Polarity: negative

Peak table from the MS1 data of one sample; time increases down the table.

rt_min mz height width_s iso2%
13.78 669.485 1.6e1 5 -
13.78 114.940 1.5e1 6 -
13.79 485.280 5.3e1 21 -
13.79 887.703 5.0e1 4 -
13.79 160.842 2.9e1 13 -
13.79 195.811 2.7e1 9 -
13.79 320.719 8.1e0 4 -
13.80 406.274 2.4e1 6 -
13.80 325.184 2.2e1 6 -
13.80 180.860 2.0e1 7 -
13.81 118.903 1.3e1 6 -
13.82 112.986 1.6e1 6 -
13.82 125.869 1.4e1 4 -
13.82 206.827 1.0e1 6 -
13.83 176.824 1.4e1 4 -
13.83 127.871 1.2e1 3 -
13.83 339.192 7.5e0 4 -
13.84 314.733 1.6e1 6 -
13.84 199.851 1.2e1 8 -
13.85 901.674 2.5e1 4 -
13.85 182.860 1.6e1 4 -
13.86 160.845 2.5e1 7 -
13.86 326.757 1.2e1 5 -
13.86 173.828 7.1e0 4 -
13.87 197.808 3.8e1 5 -
13.88 183.013 1.1e1 5 -
13.89 486.293 1.2e1 2 -
13.89 118.908 1.4e1 3 -
13.91 293.185 2.0e1 5 -
13.92 136.875 5.8e1 18 -
13.93 888.696 4.2e1 28 -
13.93 901.689 3.5e1 5 -
13.93 138.873 3.0e1 4 -
13.93 161.872 1.5e1 5 -
13.93 407.260 1.2e1 3 -
13.94 118.927 1.0e1 3 -
13.94 353.202 1.2e1 5 -
13.95 901.678 3.3e1 4 -
13.95 161.865 1.6e1 11 -
13.95 572.422 8.1e0 10 -
13.98 197.810 2.9e1 6 -
13.98 125.875 9.3e0 5 -
13.99 144.913 1.0e1 3 -
13.99 297.788 7.1e0 3 -
14.00 174.828 5.1e1 5 -
14.00 160.845 2.5e1 11 -
14.00 312.735 9.4e0 2 -
14.00 890.718 6.9e0 3 -
14.01 100.931 5.4e1 43 -
14.01 137.007 2.4e1 3 -
14.01 176.828 2.1e1 4 -
14.01 270.863 6.3e0 11 -
14.02 117.928 2.5e1 7 -
14.02 102.915 1.2e1 3 -
14.02 687.407 8.1e0 2 -
14.03 263.165 3.6e1 9 -
14.03 171.835 1.2e1 6 -
14.03 101.928 9.1e0 6 -
14.03 159.877 7.7e0 4 -
14.04 197.812 2.9e1 3 -
14.04 118.929 1.4e1 3 -
14.05 134.892 3.8e1 3 -
14.05 195.813 2.1e1 8 -
14.05 903.655 1.4e1 4 -
14.05 479.340 1.2e1 4 -
14.05 697.518 1.1e1 5 -
14.06 136.878 5.4e1 4 -
14.06 138.872 3.7e1 9 -
14.06 437.331 1.6e1 4 -
14.06 208.824 1.4e1 7 -
14.07 901.682 3.0e1 5 -
14.09 137.009 1.7e1 3 -
14.10 173.832 9.1e0 4 -
14.10 128.882 6.1e0 4 -
14.10 174.830 6.0e1 7 -
14.10 407.258 1.6e1 6 -
14.11 162.842 2.1e1 5 -
14.11 182.857 1.8e1 3 -
14.11 163.865 1.4e1 7 -
14.12 197.808 2.5e1 6 -
14.14 140.872 1.9e1 6 -
14.14 314.729 1.5e1 6 -
14.14 118.895 7.1e0 8 -
14.15 485.277 4.3e1 7 -
14.15 176.827 2.1e1 7 -
14.16 117.927 3.1e1 12 -
14.16 263.166 3.0e1 2 -
14.16 485.285 4.8e1 6 -
14.16 112.984 1.6e1 15 -
14.16 466.331 8.8e0 5 -
14.17 195.811 1.8e1 4 -
14.17 113.924 9.1e0 4 -
14.18 134.885 6.0e1 5 -
14.18 101.937 1.2e1 4 -
14.18 173.826 8.1e0 3 -
14.19 138.869 3.5e1 5 -
14.19 140.869 7.7e0 4 -
14.20 606.271 2.2e1 5 -
14.20 118.930 8.6e0 5 -
14.21 134.877 5.8e1 5 -
14.21 176.832 1.5e1 4 -
14.21 572.435 1.5e1 3 -
14.21 184.856 9.1e0 4 -
14.21 157.926 6.1e0 3 -
14.22 137.009 2.5e1 10 -
14.22 178.861 2.0e1 5 -
14.22 465.330 1.8e1 6 -
14.22 163.864 1.3e1 4 -
14.24 902.680 3.4e1 9 -
14.24 406.273 3.4e1 24 -
14.24 195.810 1.6e1 3 -
14.25 325.182 3.9e1 11 -
14.25 180.860 2.4e1 8 -
14.25 637.140 1.1e1 3 -
14.25 720.519 6.1e0 3 -
14.26 161.864 1.8e1 12 -
14.26 324.761 1.4e1 8 -
14.26 144.921 8.1e0 5 -
14.27 138.873 3.3e1 9 -
14.27 889.713 2.7e1 4 -
14.27 140.864 1.2e1 2 -
14.27 326.770 1.1e1 4 -
14.27 102.910 1.0e1 4 -
14.27 719.543 6.1e0 3 -
14.28 263.168 3.3e1 4 -
14.29 411.249 3.0e1 7 -
14.30 325.188 4.0e1 6 -
14.30 915.664 1.8e1 11 -
14.31 485.284 4.8e1 9 -
14.31 113.927 9.1e0 6 -
14.31 118.898 7.8e0 3 -
14.32 136.874 4.9e1 6 -
14.32 117.929 2.6e1 3 -
14.32 178.863 1.9e1 4 -
14.32 316.729 1.7e1 3 -
14.35 134.886 5.7e1 6 -
14.35 197.811 1.9e1 12 -
14.35 182.860 1.7e1 6 -
14.36 326.762 2.0e1 4 -
14.36 125.871 8.1e0 4 -
14.36 277.144 7.0e0 5 -
14.38 293.184 2.4e1 5 -
14.38 160.846 2.2e1 3 -
14.38 684.508 1.1e1 5 -
14.38 713.171 1.0e1 3 -
14.38 681.496 8.6e0 4 -
14.38 184.856 8.1e0 4 -
14.38 486.267 1.7e1 5 -
14.40 178.866 2.1e1 5 -
14.40 407.258 1.7e1 3 -
14.40 214.821 7.1e0 4 -
14.41 889.703 3.6e1 6 -
14.41 173.832 1.5e1 7 -
14.42 901.675 5.1e1 3 -
14.42 263.165 3.4e1 5 -
14.43 180.864 2.7e1 9 -
14.43 195.809 1.9e1 7 -
14.43 127.904 6.1e0 6 -
14.43 890.714 1.6e1 10 -
14.43 494.104 6.1e0 3 -
14.44 117.926 3.2e1 8 -
14.44 137.007 1.7e1 21 -
14.45 160.842 2.0e1 5 -
14.45 326.195 9.1e0 4 -
14.45 886.667 7.5e0 6 -
14.46 889.683 3.9e1 5 -
14.46 406.271 3.8e1 11 -
14.46 318.729 1.5e1 8 -
14.46 113.924 1.2e1 6 -
14.47 159.871 2.0e1 3 -
14.47 208.825 1.7e1 4 -
14.48 136.876 5.7e1 6 -
14.48 174.827 5.4e1 5 -
14.48 162.840 2.4e1 4 -
14.48 699.511 1.4e1 5 -
14.48 118.897 1.0e1 3 -
14.49 137.011 2.0e1 4 -
14.49 216.853 8.1e0 5 -
14.49 643.510 7.1e0 5 -
14.50 176.827 1.5e1 4 -
14.51 325.184 5.2e1 21 -
14.51 138.869 3.1e1 4 -
14.51 200.859 1.2e1 4 -
14.52 903.696 3.2e1 5 -
14.53 102.935 1.8e1 7 -
14.53 654.405 1.4e1 2 -
14.53 118.902 1.2e1 5 -
14.53 101.927 1.2e1 6 -
14.54 163.861 1.2e1 3 -
14.54 134.879 4.9e1 6 -
14.54 117.929 2.7e1 8 -
14.55 902.676 4.4e1 11 -
14.55 406.264 2.7e1 4 -
14.55 321.220 1.3e1 9 -
14.55 140.875 1.2e1 3 -
14.56 125.932 1.0e1 5 -
14.57 263.163 4.6e1 12 -
14.57 683.505 2.0e1 3 -
14.58 136.876 4.8e1 7 -
14.58 134.871 2.6e1 5 -
